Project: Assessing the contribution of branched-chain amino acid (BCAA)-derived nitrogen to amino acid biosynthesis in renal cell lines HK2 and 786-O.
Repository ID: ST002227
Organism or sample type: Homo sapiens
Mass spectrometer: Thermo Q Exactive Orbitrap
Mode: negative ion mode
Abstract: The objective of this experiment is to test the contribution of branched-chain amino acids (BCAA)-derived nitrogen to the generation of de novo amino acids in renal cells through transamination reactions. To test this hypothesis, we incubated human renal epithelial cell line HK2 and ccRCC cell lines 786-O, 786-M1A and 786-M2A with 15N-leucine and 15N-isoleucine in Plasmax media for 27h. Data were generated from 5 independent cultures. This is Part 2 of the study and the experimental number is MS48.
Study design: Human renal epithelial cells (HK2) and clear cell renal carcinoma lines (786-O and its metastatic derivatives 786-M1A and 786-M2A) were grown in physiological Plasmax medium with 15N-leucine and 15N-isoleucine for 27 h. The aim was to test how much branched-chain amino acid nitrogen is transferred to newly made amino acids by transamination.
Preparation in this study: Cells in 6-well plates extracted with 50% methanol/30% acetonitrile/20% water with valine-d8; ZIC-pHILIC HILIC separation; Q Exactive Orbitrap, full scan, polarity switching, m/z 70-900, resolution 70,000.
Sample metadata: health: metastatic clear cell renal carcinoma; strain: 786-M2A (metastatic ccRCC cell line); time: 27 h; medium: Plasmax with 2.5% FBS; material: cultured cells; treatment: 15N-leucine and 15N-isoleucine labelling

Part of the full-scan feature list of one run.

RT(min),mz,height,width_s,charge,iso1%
10.98,114.936,1.3e5,61,-,-
10.98,112.985,7.8e4,74,-,-
10.98,479.063,6.7e4,7,-,-
10.98,464.050,6.4e4,6,-,-
10.98,329.107,5.3e4,8,-,-
10.98,153.092,5.1e4,37,-,-
11.00,187.987,2.0e5,13,-,-
11.00,382.550,1.8e5,14,2,39
11.00,205.832,1.2e5,52,-,-
11.00,331.013,1.0e5,11,-,-
11.00,213.016,9.0e4,11,-,-
11.00,345.028,8.0e4,16,-,-
11.00,385.969,5.3e4,13,-,-
11.00,169.986,5.2e4,10,-,-
11.00,500.048,5.1e4,9,-,-
11.02,196.070,1.3e5,13,-,-
11.02,474.145,1.0e5,14,-,-
11.02,259.976,9.9e4,19,-,-
11.02,272.053,9.7e4,10,-,-
11.02,258.920,6.5e4,8,-,-
11.02,332.010,5.5e4,5,-,-
11.02,215.056,5.4e4,14,-,-
11.04,121.029,8.9e5,8,1,9
11.04,166.022,8.6e4,68,-,-
11.04,227.201,7.5e4,76,-,-
11.04,75.009,6.3e4,20,-,-
11.06,217.007,2.0e5,14,-,-
11.06,321.007,8.2e4,11,-,-
11.06,299.968,6.8e4,8,-,-
11.06,146.053,6.8e4,18,-,-
11.06,190.017,6.2e4,13,-,-
11.06,105.055,5.6e4,58,-,-
11.08,252.883,2.3e5,28,-,-
11.08,254.881,2.0e5,31,-,-
11.08,112.040,1.8e5,28,-,-
11.08,208.020,8.5e4,13,-,-
11.08,276.931,5.2e4,23,-,-
11.11,235.953,5.9e5,29,-,-
11.11,80.917,1.6e5,21,-,-
11.11,231.023,1.3e5,15,-,-
11.11,411.089,9.1e4,28,-,-
11.11,348.053,9.1e4,10,-,-
11.11,94.983,6.1e4,20,-,-
11.11,219.142,5.3e4,6,-,-
11.13,197.957,5.8e4,18,-,-
11.15,121.029,8.0e5,20,-,-
11.15,94.993,1.4e5,6,-,-
11.15,273.991,8.4e4,16,-,-
11.15,343.090,7.9e4,10,-,-
11.15,341.108,7.0e4,20,-,-
11.15,244.170,5.8e4,24,-,-
11.15,488.161,5.7e4,8,-,-
11.17,84.009,5.7e5,15,1,5
11.17,313.930,4.1e5,28,-,-
11.17,104.035,1.9e5,20,-,-
11.17,154.037,1.1e5,54,-,-
11.17,78.959,9.4e4,10,-,-
11.19,330.861,7.7e4,28,-,-
11.21,154.027,3.8e5,18,-,-
11.21,404.104,2.1e5,18,-,-
11.23,96.977,3.5e5,20,-,-
11.23,154.062,3.1e5,38,-,-
11.23,122.985,1.0e5,23,-,-
11.23,314.930,7.4e4,26,-,-
11.23,406.119,6.1e4,9,-,-
11.23,311.901,5.6e4,19,-,-
11.25,146.965,4.8e5,11,-,-
11.25,164.035,2.7e5,53,-,-
11.25,155.946,1.9e5,23,1,13
11.25,78.959,1.3e5,9,-,-
11.25,370.868,5.1e4,10,-,-
11.27,182.058,7.0e5,25,1,6
11.27,95.980,5.1e5,34,-,-
11.27,116.959,8.7e4,62,-,-
11.27,168.050,5.7e4,24,-,-
11.27,180.951,5.7e4,16,-,-
11.29,121.040,3.3e5,10,-,-
11.29,196.903,1.7e5,33,-,-
11.29,198.954,1.6e5,76,-,-
11.29,294.903,1.1e5,25,-,-
11.29,219.166,7.6e4,23,-,-
11.29,236.953,6.9e4,29,-,-
11.29,172.950,6.5e4,15,-,-
11.29,172.951,6.1e4,15,-,-
11.31,144.975,4.3e5,48,-,-
11.31,334.125,3.1e5,11,1,13
11.31,142.917,1.3e5,26,-,-
11.31,140.919,1.2e5,29,-,-
11.31,103.003,1.1e5,52,-,-
11.31,152.011,1.1e5,18,-,-
11.31,332.859,8.8e4,26,-,-
11.31,262.144,8.2e4,50,-,-
11.31,168.043,5.2e4,29,-,-
11.31,391.908,5.0e4,25,-,-
11.34,134.047,1.7e5,41,-,-
11.34,334.896,1.2e5,23,-,-
11.34,328.878,1.0e5,20,-,-
11.34,140.978,7.7e4,30,-,-
11.34,229.082,6.7e4,11,-,-
11.34,277.144,5.5e4,25,-,-
11.34,194.939,5.3e4,19,-,-
11.36,193.035,6.5e5,20,1,7
11.36,76.970,3.4e5,29,-,-
11.36,219.186,8.7e4,42,-,-
11.36,400.867,7.1e4,16,-,-
11.38,84.009,6.0e5,13,-,-
11.38,171.006,4.7e5,14,-,-
11.38,80.917,2.0e5,29,-,-
11.38,99.009,1.4e5,6,-,-
11.40,146.017,4.4e5,4,-,-
11.40,125.900,2.7e5,5,-,-
11.40,300.048,1.4e5,16,-,-
11.40,253.049,8.4e4,11,-,-
11.40,232.007,7.1e4,6,-,-
11.40,196.909,6.3e4,28,-,-
11.40,394.850,5.9e4,23,-,-
11.40,398.971,5.8e4,8,-,-
11.40,94.971,5.5e4,13,-,-
11.42,105.936,6.2e5,34,-,-
11.42,103.040,2.7e5,15,-,-
11.42,120.045,8.5e4,56,-,-
11.42,180.812,5.6e4,21,-,-
11.42,229.991,5.5e4,13,-,-
11.44,178.815,1.2e5,43,-,-
11.46,121.029,8.4e5,8,-,-
11.46,125.900,4.5e5,13,-,-
11.46,208.934,3.5e5,5,-,-
11.46,132.867,2.6e5,5,-,-
11.46,124.007,2.1e5,6,-,-
11.46,134.865,1.7e5,8,-,-
11.46,210.931,1.5e5,5,-,-
11.46,286.911,1.2e5,8,-,-
11.46,118.051,9.6e4,47,-,-
11.46,183.082,9.5e4,6,-,-
11.46,280.103,9.1e4,13,-,-
11.46,176.817,7.3e4,29,-,-
11.46,323.028,5.5e4,16,-,-
11.48,166.996,1.9e5,13,-,-
11.48,227.936,1.3e5,9,-,-
11.48,179.078,1.3e5,15,-,-
11.48,126.905,9.6e4,44,-,-
11.48,171.102,8.7e4,88,-,-
11.48,144.030,7.4e4,9,-,-
11.48,396.956,6.5e4,13,-,-
11.48,206.988,5.9e4,5,-,-
11.48,272.960,5.0e4,6,-,-
11.50,99.009,5.1e5,13,-,-
11.50,85.029,3.3e5,28,-,-
11.50,107.934,2.8e5,29,-,-
11.50,258.038,2.3e5,10,-,-
11.50,179.062,2.0e5,15,-,-
11.50,87.009,1.6e5,28,-,-
11.50,234.157,1.0e5,18,-,-
11.50,259.022,8.3e4,10,-,-
11.50,239.016,7.4e4,18,-,-
11.50,179.038,5.5e4,9,-,-
11.52,260.979,6.1e5,19,-,-
11.52,103.999,5.5e5,24,-,-
11.52,487.099,3.1e5,11,1,22
11.52,241.030,2.1e5,11,-,-
11.52,94.993,1.7e5,26,-,-
11.52,344.975,1.5e5,14,-,-
11.52,219.048,9.4e4,13,-,-
11.52,203.067,7.7e4,9,-,-
11.52,97.029,7.5e4,8,-,-
11.52,137.035,7.1e4,66,-,-
11.52,284.098,5.9e4,10,-,-
11.52,285.020,5.9e4,9,-,-
11.54,168.990,8.7e5,11,-,-
11.54,84.009,6.2e5,9,-,-
11.54,134.047,5.0e5,30,-,-
11.54,201.037,4.3e5,13,1,4
11.54,221.012,3.3e5,16,-,-
11.54,239.077,2.2e5,11,-,-
11.54,367.104,2.2e5,9,-,-
11.54,225.061,2.1e5,14,-,-
11.54,239.022,2.0e5,20,-,-
11.54,263.038,1.7e5,10,-,-
11.54,159.029,1.2e5,15,-,-
11.54,245.027,1.1e5,10,-,-
11.54,145.032,9.8e4,10,-,-
11.54,257.033,7.8e4,15,-,-
11.54,238.108,5.8e4,25,-,-
11.54,428.025,5.5e4,10,-,-
11.54,307.002,5.5e4,10,-,-
11.54,205.052,5.2e4,19,-,-
11.54,228.048,5.1e4,6,-,-
11.54,326.965,5.0e4,6,-,-
11.54,320.996,5.0e4,8,-,-
11.57,217.029,6.7e5,14,-,-
11.57,417.187,4.1e5,15,1,20
11.57,125.024,2.3e5,15,-,-
11.57,283.029,1.8e5,11,-,-
11.57,235.013,1.7e5,13,-,-
11.57,141.019,1.5e5,15,-,-
11.57,346.055,1.1e5,19,-,-
11.57,100.040,1.0e5,23,-,-
11.57,361.007,9.9e4,9,-,-
11.57,473.238,9.0e4,9,-,-
11.57,177.040,7.9e4,24,-,-
